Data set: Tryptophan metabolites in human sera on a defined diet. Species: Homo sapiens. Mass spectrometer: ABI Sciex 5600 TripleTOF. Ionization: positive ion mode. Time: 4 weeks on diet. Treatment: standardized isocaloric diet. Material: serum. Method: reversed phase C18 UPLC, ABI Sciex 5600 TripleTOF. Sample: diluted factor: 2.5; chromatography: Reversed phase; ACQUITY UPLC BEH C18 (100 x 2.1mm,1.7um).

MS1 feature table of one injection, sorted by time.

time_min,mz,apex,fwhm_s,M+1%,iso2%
18.48,95.093,9.6e1,11,-,-
18.48,129.102,9.0e1,14,-,-
18.48,81.075,8.3e1,9,-,-
18.48,123.126,8.2e1,16,-,-
18.48,203.201,6.9e1,11,-,-
18.48,380.791,6.7e1,25,-,-
18.48,119.096,5.8e1,23,-,-
18.48,432.444,5.7e1,21,-,-
18.48,247.262,5.6e1,21,-,-
18.48,115.084,5.5e1,16,-,-
18.48,251.226,4.0e1,21,-,-
18.48,79.540,2.7e1,21,-,-
18.48,74.065,2.5e1,18,-,-
18.48,84.003,2.3e1,21,-,-
18.55,322.298,1.7e2,7,33,-
18.55,352.329,1.3e2,39,-,-
18.55,381.291,8.6e1,11,-,-
18.55,239.261,7.3e1,11,-,-
18.55,405.374,7.1e1,32,-,-
18.55,310.343,4.6e1,39,-,-
18.55,257.203,3.4e1,32,-,-
18.55,57.056,3.0e1,32,-,-
18.55,92.922,3.0e1,21,-,-
18.59,371.308,4.3e2,9,-,-
18.59,430.430,1.9e2,30,-,-
18.59,447.385,1.9e2,9,-,-
18.59,256.290,1.5e2,21,-,-
18.59,477.492,1.4e2,16,-,-
18.59,415.318,1.4e2,28,-,-
18.59,400.310,1.3e2,7,-,-
18.59,380.293,1.3e2,37,-,-
18.59,419.362,1.2e2,57,-,-
18.59,496.396,1.2e2,16,-,-
18.59,401.308,1.0e2,37,-,-
18.59,167.049,9.6e1,16,-,-
18.59,265.300,8.9e1,14,-,-
18.59,205.105,7.8e1,51,-,-
18.59,473.398,7.6e1,25,-,-
18.59,466.398,7.5e1,16,-,-
18.59,236.260,4.7e1,14,-,-
18.59,437.376,3.8e1,14,-,-
18.59,407.301,3.4e1,18,-,-
18.63,217.126,1.4e2,39,-,-
18.63,280.292,8.0e1,21,-,-
18.63,349.221,7.8e1,28,-,-
18.63,220.133,7.5e1,21,-,-
18.63,185.093,7.1e1,53,-,-
18.63,421.377,5.8e1,21,-,-
18.63,235.190,5.8e1,21,-,-
18.67,431.436,2.8e2,51,-,-
18.67,467.424,1.1e2,14,-,-
18.67,495.463,8.5e1,21,-,-
18.67,393.342,8.2e1,39,-,-
18.67,179.124,4.4e1,14,-,-
18.67,169.100,3.9e1,18,-,-
18.71,308.328,5.9e2,14,22,-
18.71,369.338,8.2e1,9,-,-
18.71,399.390,3.5e1,18,-,-
18.71,88.118,3.2e1,62,-,-
18.75,356.331,7.5e1,23,-,-
18.75,291.299,6.7e1,14,-,-
18.75,449.411,6.4e1,14,-,-
18.75,480.389,5.0e1,11,-,-
18.78,136.124,1.3e2,28,-,-
18.78,335.161,1.1e2,78,-,-
18.78,265.280,9.3e1,16,-,-
18.78,126.971,7.3e1,51,-,-
18.78,491.432,7.0e1,18,-,-
18.78,368.423,6.6e1,21,-,-
18.78,164.159,4.9e1,14,-,-
18.78,297.271,4.9e1,16,-,-
18.78,218.135,4.6e1,16,-,-
18.78,296.287,4.1e1,21,-,-
18.78,93.077,3.6e1,14,-,-
18.82,367.344,6.5e1,18,-,-
18.86,411.814,1.4e2,25,-,-
18.86,261.176,8.6e1,18,-,-
18.86,280.295,6.2e1,25,-,-
18.86,429.368,5.2e1,25,-,-
18.94,217.127,1.7e2,25,-,-
18.94,300.179,1.0e2,30,-,-
18.94,397.879,6.8e1,18,-,-
18.94,229.166,5.3e1,34,-,-
18.94,125.118,5.1e1,23,-,-
18.94,105.962,3.1e1,32,-,-
18.98,441.405,4.7e1,14,-,-
19.01,124.098,3.1e2,53,-,-
19.01,410.810,1.6e2,28,-,-
19.01,303.251,1.6e2,16,-,-
19.01,195.120,1.2e2,67,-,-
19.01,167.086,1.1e2,32,-,-
19.01,398.890,1.1e2,16,-,-
19.01,385.877,1.0e2,23,-,-
19.01,429.420,9.8e1,39,-,-
19.01,236.192,9.2e1,48,-,-
19.01,165.107,8.2e1,21,-,-
19.01,344.331,7.7e1,14,-,-
19.01,449.412,6.6e1,11,-,-
19.01,447.435,5.7e1,28,-,-
19.01,383.337,5.3e1,25,-,-
